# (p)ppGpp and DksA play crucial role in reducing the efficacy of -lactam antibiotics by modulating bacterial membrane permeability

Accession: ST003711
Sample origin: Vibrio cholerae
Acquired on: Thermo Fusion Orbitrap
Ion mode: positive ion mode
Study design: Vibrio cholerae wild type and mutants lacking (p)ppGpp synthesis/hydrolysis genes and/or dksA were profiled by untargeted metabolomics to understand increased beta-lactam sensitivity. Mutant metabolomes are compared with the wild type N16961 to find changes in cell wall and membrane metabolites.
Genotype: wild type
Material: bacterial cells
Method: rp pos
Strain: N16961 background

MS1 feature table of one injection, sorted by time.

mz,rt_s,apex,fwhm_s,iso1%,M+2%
179.1045,416,6.9e3,18,-,-
371.2276,418,4.8e4,5,-,-
181.0288,418,3.7e4,274,-,-
165.0910,418,1.8e4,27,-,-
195.0628,418,1.5e4,12,-,-
217.1434,418,7.7e3,12,-,-
191.1641,418,6.3e3,11,-,-
163.0753,418,5.5e3,12,-,-
135.0441,420,3.4e4,16,-,-
225.1823,420,1.4e4,244,-,-
157.0260,420,1.3e4,14,-,-
255.1721,422,1.3e4,283,-,-
405.1246,422,1.0e4,258,-,-
245.1860,424,4.1e4,7,-,-
127.0866,424,9.2e3,23,-,-
239.1489,424,9.1e3,25,-,-
392.2878,424,8.9e3,71,-,-
198.0373,424,8.5e3,50,-,-
241.1799,424,8.2e3,80,-,-
206.0668,424,7.6e3,32,-,-
189.1121,425,6.3e3,34,-,-
257.2112,427,6.6e3,16,-,-
332.2797,427,6.0e3,12,-,-
477.1463,429,3.5e4,322,-,-
141.0546,429,7.4e3,34,-,-
163.1481,429,6.5e3,44,-,-
158.1257,429,5.9e3,28,-,-
382.1950,431,4.0e4,7,-,-
185.0808,431,3.5e4,92,-,-
145.0860,431,1.1e4,150,-,-
255.1955,431,8.6e3,78,-,-
89.0792,431,6.3e3,16,-,-
141.0910,432,3.1e4,18,-,-
171.1015,432,1.9e4,58,-,-
118.0686,432,1.5e4,440,-,-
129.0546,432,1.1e4,27,-,-
237.1824,432,1.0e4,181,-,-
112.0758,432,8.7e3,168,-,-
111.0554,432,8.0e3,92,-,-
225.1850,432,7.1e3,42,-,-
